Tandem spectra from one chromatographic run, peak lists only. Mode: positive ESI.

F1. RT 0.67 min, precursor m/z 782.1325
144.0808(100), 145.0831(12), 161.1067(9)
622.0290(19)

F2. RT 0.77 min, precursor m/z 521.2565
120.0772(6), 142.0540(7), 168.1232(6)
177.0438(6), 185.0799(6), 216.1245(6)
223.0148(6), 227.0167(7), 228.1415(6)
234.1329(6), 261.0456(6), 335.1725(7)
487.1801(6), 521.2601(100)

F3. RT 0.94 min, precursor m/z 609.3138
100.0724(6), 179.0778(5), 204.0228(5)
206.1219(6), 303.0471(35), 304.0598(10)
323.9862(5), 345.9364(6), 453.0587(5)
467.1196(5), 503.2349(5), 518.1296(6)
543.1984(5), 609.3133(100)

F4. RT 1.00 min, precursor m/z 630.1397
177.0052(12), 219.0186(21), 245.0341(8)
303.0497(93), 304.0516(11), 324.0167(9)
325.0332(14), 331.1007(100), 377.0176(27)
395.0313(23), 401.0208(9), 419.0315(21)
485.0404(18), 503.0508(19)

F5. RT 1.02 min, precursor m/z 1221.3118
303.0512(100), 304.0535(23), 305.0603(5)
465.1083(17), 466.0841(4), 622.0362(4)
643.9879(3), 1189.0101(3)

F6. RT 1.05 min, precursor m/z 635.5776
201.0084(14), 219.0198(10), 303.0562(32)
324.0106(13), 331.1004(59), 332.1125(10)
341.0069(10), 377.0200(20), 395.0378(21)
485.0351(10), 503.0540(10), 622.0308(48)
623.0207(13), 633.1442(100)

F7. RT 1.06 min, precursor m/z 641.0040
394.9796(5), 455.9969(8), 517.9951(12)
541.9948(6), 582.0166(10), 599.9488(5)
601.9360(7), 602.0229(100), 602.9741(6)
603.0305(14), 617.9723(8), 619.9751(5)
637.9767(10), 641.0073(7)

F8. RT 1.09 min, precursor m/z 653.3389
152.1020(3), 255.0797(3), 307.9666(3)
384.0699(3), 445.8586(3), 467.9657(3)
576.0241(3), 601.9788(3), 602.0202(3)
622.0250(6), 623.0371(3), 653.3371(100)

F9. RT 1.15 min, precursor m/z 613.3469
222.1198(3), 294.9275(3), 303.0500(23)
304.0172(3), 304.0577(7), 316.8558(2)
359.0396(2), 371.7509(3), 416.9594(3)
440.1505(3), 558.0037(3), 573.0662(3)
613.3392(100)

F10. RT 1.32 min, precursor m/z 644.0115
125.9912(15), 338.9889(8), 455.9836(10)
518.0127(9), 538.0135(11), 540.0091(9)
542.0037(9), 562.0075(9), 579.9548(10)
582.0128(20), 602.0222(100), 603.0219(15)
641.0029(8), 644.0134(69)

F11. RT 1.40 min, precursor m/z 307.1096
144.0772(6), 153.0052(6), 176.9880(5)
184.8611(4), 212.9975(5), 213.9825(4)
223.0126(5), 228.1579(4), 246.0910(5)
261.0616(6), 261.1013(100), 262.1025(18)
263.1081(7), 307.1110(16)

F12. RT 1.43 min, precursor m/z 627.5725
146.9989(11), 177.0090(9), 287.0538(14)
361.0218(20), 379.0338(16), 469.0350(9)
477.9959(14), 540.0010(9), 542.0129(15)
622.0308(41), 623.0251(16), 624.0352(100)
625.0394(66), 626.0364(16)

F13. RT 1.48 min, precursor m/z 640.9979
373.9648(7), 455.9944(10), 518.0008(19)
520.0070(8), 540.0038(8), 542.0038(9)
582.0153(20), 583.0175(7), 602.0234(100)
603.0244(24), 617.9873(9), 622.0433(10)
637.9766(9), 640.9988(10)

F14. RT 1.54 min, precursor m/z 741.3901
91.0607(4), 209.0467(3), 595.8443(4)
604.8570(3), 622.0403(6), 622.9281(4)
741.3918(100)

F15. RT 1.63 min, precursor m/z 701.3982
133.9721(5), 181.0492(6), 185.0972(4)
244.0571(5), 289.0660(5), 372.1867(5)
437.8078(4), 474.9656(5), 561.9908(4)
622.0230(12), 623.0323(5), 643.9036(6)
644.0099(22), 701.3924(100)

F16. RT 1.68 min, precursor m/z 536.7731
112.0748(40), 115.0415(5), 124.1108(6)
127.0389(11), 145.0497(6), 161.1290(8)
414.3345(38), 415.3339(9), 456.7029(5)
479.1413(8), 527.7648(100), 528.2637(45)
528.7667(15), 529.2720(7)

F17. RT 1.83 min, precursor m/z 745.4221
202.1151(5), 233.1186(6), 255.0800(6)
305.1830(5), 331.0948(5), 351.0798(6)
374.9517(5), 547.0509(5), 573.0928(5)
622.0438(6), 673.5925(5), 705.9789(9)
742.3723(5), 745.4158(100)

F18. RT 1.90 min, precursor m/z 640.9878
309.9630(5), 386.2396(5), 393.9735(8)
518.0060(15), 538.0193(7), 540.0032(8)
545.8770(5), 562.0143(7), 582.0118(16)
583.0391(5), 599.9623(5), 602.0234(100)
603.0233(22), 637.9877(8)

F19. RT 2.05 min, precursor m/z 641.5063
331.9549(7), 339.2123(7), 375.2111(7)
455.9879(7), 518.0038(16), 538.0107(10)
540.0076(14), 562.0139(9), 582.0163(15)
601.9491(9), 602.0232(100), 603.0319(24)
622.0314(12), 639.9760(11)

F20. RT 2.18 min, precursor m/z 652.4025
255.2090(34), 256.2155(8), 273.2219(12)
435.2764(26), 545.3466(30), 546.3516(13)
574.3761(34), 575.3925(11), 592.3859(100)
593.3882(37), 594.3922(11), 634.4028(10)
635.4005(7), 652.4024(55)

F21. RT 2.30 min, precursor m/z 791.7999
110.0714(39), 213.0887(8), 263.1393(100)
264.1434(17), 310.1381(23), 311.1389(8)
372.1801(8), 492.2211(12), 577.2808(7)
622.0170(7), 655.2842(12), 711.9341(15)
729.9409(15), 764.3372(10)

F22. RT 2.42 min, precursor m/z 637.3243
133.0613(6), 147.0403(4), 169.1344(4)
343.1633(27), 344.1732(100), 345.1752(26)
346.1823(5), 469.2532(20), 470.2665(5)
512.2338(16), 513.2437(8), 602.0217(20)
622.0183(8), 637.3211(17)

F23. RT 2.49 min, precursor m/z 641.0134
125.9967(7), 224.0106(7), 261.0753(9)
268.8843(8), 283.0860(7), 395.0499(8)
437.2262(9), 456.0262(8), 520.0006(6)
539.9971(11), 582.0135(9), 602.0233(100)
603.0287(11), 621.2485(7)

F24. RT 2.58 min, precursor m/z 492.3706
128.0705(15), 228.0432(4), 281.2295(3)
299.2387(4), 320.9860(6), 474.3568(100)
475.3637(31), 476.3676(7)

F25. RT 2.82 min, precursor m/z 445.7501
98.0977(10), 147.1195(7), 161.1335(16)
255.2109(14), 273.2226(30), 383.2988(7)
398.3426(100), 399.3455(40), 400.3528(7)
428.3160(19), 429.3217(9), 430.3316(91)
431.3405(9), 445.7455(34)

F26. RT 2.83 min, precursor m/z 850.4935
850.4927(100)

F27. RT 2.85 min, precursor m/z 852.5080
850.4936(9), 852.5079(100)

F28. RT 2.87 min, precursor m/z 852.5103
850.4926(1), 852.5080(100)

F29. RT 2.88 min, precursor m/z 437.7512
125.0639(26), 151.1107(39), 238.1124(22)
271.1313(23), 273.2238(31), 286.0807(25)
331.1154(22), 335.1701(22), 337.1996(26)
398.2935(26), 398.3443(100), 416.3538(72)
417.3660(51), 437.7510(44)

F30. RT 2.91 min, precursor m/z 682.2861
147.0444(9), 175.0383(5), 179.0734(11)
207.0651(31), 208.0703(6), 221.0807(100)
222.0844(12), 623.2111(4), 682.2781(4)

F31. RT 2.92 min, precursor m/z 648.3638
89.0536(8), 133.0827(18), 136.0738(7)
144.0660(5), 166.0911(9), 177.1129(28)
221.1360(6), 223.0829(5), 233.1512(5)
313.2072(5), 317.0132(5), 490.2391(6)
539.1591(5), 648.3638(100)

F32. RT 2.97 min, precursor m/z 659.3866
89.0610(25), 90.0620(8), 133.0857(100)
134.0915(16), 177.1126(67), 221.1390(19)
243.1195(9), 283.1808(16), 287.1432(7)
344.1782(10), 530.2124(7), 595.3432(11)
602.0170(13), 618.3375(8)

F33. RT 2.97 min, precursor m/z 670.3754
133.0880(24), 144.0782(9), 166.0892(6)
177.1137(9), 188.1035(8), 283.1772(6)
401.1425(13), 470.2697(7), 508.2121(22)
509.2141(7), 602.0297(6), 633.2986(21)
667.8692(11), 670.3783(100)

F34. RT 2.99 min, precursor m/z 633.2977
209.0823(7), 249.0798(6), 254.0686(7)
383.1276(37), 384.1328(6), 399.0925(7)
401.1361(73), 402.1397(14), 470.2635(16)
508.2122(100), 509.2167(26), 526.2110(11)
622.0219(9), 633.2932(42)

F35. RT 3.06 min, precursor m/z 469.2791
89.0626(20), 124.0832(16), 131.0632(16)
133.0608(12), 133.0865(100), 134.0881(10)
161.1303(13), 177.1110(58), 221.1388(16)
305.1557(11), 347.1744(11), 349.1854(20)
393.2125(28), 437.2319(25)

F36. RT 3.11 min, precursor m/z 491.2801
89.0579(28), 133.0855(100), 144.0749(23)
145.0160(12), 177.1105(64), 207.0535(14)
221.1407(24), 243.1190(12), 251.0797(24)
283.1758(10), 287.1441(14), 321.1224(10)
474.3593(22), 481.2624(23)

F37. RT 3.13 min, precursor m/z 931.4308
147.0424(25), 150.0915(10), 219.1517(35)
222.1129(35), 291.1731(26), 293.1020(13)
293.1837(43), 439.2669(9), 440.2725(12)
621.3252(29), 622.3285(14), 639.3386(68)
640.3405(20), 931.4291(100)

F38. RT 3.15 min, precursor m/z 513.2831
133.0853(100), 144.0777(29), 166.0910(22)
177.1125(78), 196.0851(19), 207.0543(40)
221.1377(29), 233.0660(20), 251.0784(53)
277.0944(60), 283.1781(18), 511.2769(37)
511.6107(32), 513.2863(73)

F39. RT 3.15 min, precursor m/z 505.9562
89.0611(62), 133.0857(93), 152.0612(20)
174.0719(21), 177.1118(100), 199.0953(22)
218.1039(16), 221.1373(50), 243.1176(20)
251.0804(16), 277.0973(23), 283.1776(36)
305.1620(15), 481.2638(17)

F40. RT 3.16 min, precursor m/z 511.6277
89.0565(18), 133.0862(84), 166.0914(22)
177.1118(100), 188.1016(21), 195.1031(18)
196.0879(29), 207.0563(38), 221.1369(30)
233.0666(22), 251.0797(50), 277.0969(71)
321.1215(29), 419.2253(20)

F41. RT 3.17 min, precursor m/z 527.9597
89.0591(19), 133.0850(65), 144.0776(29)
166.0877(21), 177.1103(51), 188.1032(39)
207.0538(26), 210.1184(29), 277.0959(33)
283.1745(25), 525.2885(22), 525.9561(47)
526.2892(50), 527.9570(100)

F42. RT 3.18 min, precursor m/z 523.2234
89.0598(32), 107.0485(42), 133.0856(100)
144.0783(25), 177.1109(89), 207.0517(27)
221.1389(39), 236.1078(33), 277.0976(31)
283.1748(22), 294.1113(68), 400.1509(58)
435.2162(25), 481.2613(23)

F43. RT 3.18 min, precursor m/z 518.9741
89.0605(35), 133.0853(100), 144.0784(25)
174.0748(15), 177.1128(86), 188.1057(14)
199.0949(16), 221.1378(50), 277.0930(14)
283.1763(20), 287.1432(14), 331.1713(21)
393.2137(17), 419.2260(14)

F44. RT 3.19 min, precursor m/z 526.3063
89.0576(19), 133.0868(100), 144.0773(26)
147.0368(19), 177.1127(79), 188.1044(23)
207.0558(23), 218.0992(18), 221.1410(27)
233.0693(21), 251.0766(29), 262.1240(17)
277.0974(28), 435.2172(18)

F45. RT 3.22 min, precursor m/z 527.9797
87.0457(11), 89.0612(32), 102.0674(11)
133.0848(100), 177.1114(74), 178.1160(12)
221.1371(20), 222.1433(9), 243.1183(10)
349.1801(16), 393.2089(19), 437.2335(13)
481.2649(16), 525.2923(17)

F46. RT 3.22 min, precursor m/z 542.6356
89.0614(11), 133.0859(52), 144.0776(18)
166.0910(18), 177.1127(43), 188.1018(23)
207.0515(10), 210.1179(10), 221.1369(15)
233.0703(12), 251.0838(17), 540.6287(41)
540.9567(28), 542.6299(100)

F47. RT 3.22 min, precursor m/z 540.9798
89.0606(21), 133.0854(85), 144.0774(31)
152.0585(20), 160.0452(14), 166.0890(34)
174.0716(15), 177.1119(100), 188.1027(24)
207.0535(14), 210.1161(19), 221.1413(22)
251.0791(27), 277.0953(15)

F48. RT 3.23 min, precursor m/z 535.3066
89.0609(26), 133.0854(100), 177.1124(81)
188.1012(18), 221.1396(34), 277.0983(11)
283.1735(24), 349.1818(10), 393.2127(14)
419.2202(11), 435.2169(13), 437.2260(14)
481.2625(18), 525.2894(16)

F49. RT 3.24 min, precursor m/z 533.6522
87.0455(11), 89.0610(37), 133.0851(100)
152.0587(11), 174.0716(15), 177.1113(72)
199.0908(12), 207.0548(11), 221.1352(27)
243.1204(12), 283.1747(11), 435.2195(10)
481.2646(12), 525.2810(13)

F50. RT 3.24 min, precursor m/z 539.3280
89.0626(17), 102.0706(13), 122.0641(11)
133.0859(100), 134.0882(15), 144.0788(18)
163.0271(12), 177.1133(68), 196.0824(17)
207.0523(11), 221.1372(21), 233.0662(12)
305.1603(12), 309.1949(11)

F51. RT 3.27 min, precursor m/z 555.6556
89.0614(39), 133.0856(100), 144.0770(33)
166.0902(22), 177.1109(69), 182.0595(21)
188.1034(35), 221.1371(27), 232.1286(17)
251.0805(16), 283.1783(16), 287.1446(17)
321.1227(18), 375.1976(15)

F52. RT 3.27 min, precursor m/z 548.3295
89.0585(16), 124.0806(10), 133.0846(100)
152.0592(10), 166.0878(11), 177.1121(70)
221.1366(16), 272.1495(11), 283.1754(16)
298.1655(16), 299.2001(10), 393.2090(13)
481.2631(12), 525.2806(12)

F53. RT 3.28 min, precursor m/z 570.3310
89.0581(21), 133.0856(100), 144.0768(38)
166.0884(25), 177.1123(72), 178.1106(14)
188.1017(31), 210.1156(15), 221.1373(21)
233.0708(15), 240.1113(14), 283.1757(14)
375.1942(17), 481.2657(18)

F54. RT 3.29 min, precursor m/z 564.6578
89.0589(21), 133.0858(100), 144.0760(14)
177.1103(95), 188.0997(8), 199.0945(15)
221.1394(27), 283.1716(12), 375.1961(10)
393.2057(9), 437.2351(12), 463.2572(10)
481.2686(11), 525.2782(14)

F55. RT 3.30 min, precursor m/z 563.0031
89.0586(21), 133.0858(100), 134.0894(12)
144.0767(20), 174.0746(11), 177.1134(62)
199.0968(12), 221.1379(32), 265.1658(11)
277.0974(15), 283.1749(21), 479.2431(11)
481.2608(15), 525.2861(15)

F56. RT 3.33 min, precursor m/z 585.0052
89.0598(14), 133.0862(100), 144.0770(40)
166.0904(32), 177.1113(95), 182.0582(14)
188.1042(26), 199.0955(15), 210.1173(22)
221.1366(32), 331.1782(15), 437.2387(15)
525.2766(16), 558.0160(32)

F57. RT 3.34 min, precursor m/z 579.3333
89.0615(21), 133.0860(100), 144.0774(19)
166.0891(13), 177.1109(70), 188.1053(12)
199.0926(13), 221.1359(23), 255.2106(14)
265.0865(10), 331.1830(11), 393.2044(11)
437.2353(15), 525.2857(16)

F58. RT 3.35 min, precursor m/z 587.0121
89.0595(37), 133.0858(100), 144.0755(15)
166.0889(17), 177.1127(75), 178.1149(20)
199.0953(14), 221.1385(22), 349.1799(14)
393.2143(16), 481.2588(14), 525.2836(13)
558.0168(38), 569.3186(14)

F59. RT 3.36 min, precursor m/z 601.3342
133.0859(38), 144.0781(19), 166.0905(24)
177.1112(47), 188.1025(27), 199.0936(13)
210.1139(11), 221.1389(15), 232.1283(10)
254.1429(11), 551.3000(10), 599.3294(35)
599.6708(18), 601.3315(100)

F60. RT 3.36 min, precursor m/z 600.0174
89.0600(25), 133.0860(100), 144.0781(39)
166.0882(41), 177.1123(93), 188.1033(44)
210.1142(34), 221.1391(30), 251.0844(13)
265.1612(13), 283.1743(18), 309.1896(12)
331.1711(18), 375.1987(13)

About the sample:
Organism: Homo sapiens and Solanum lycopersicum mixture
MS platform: maXis
Extract: 70/30 methanol/water, SPE Oasis HLB
Material: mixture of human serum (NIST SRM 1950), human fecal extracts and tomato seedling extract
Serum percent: 25
Dataset: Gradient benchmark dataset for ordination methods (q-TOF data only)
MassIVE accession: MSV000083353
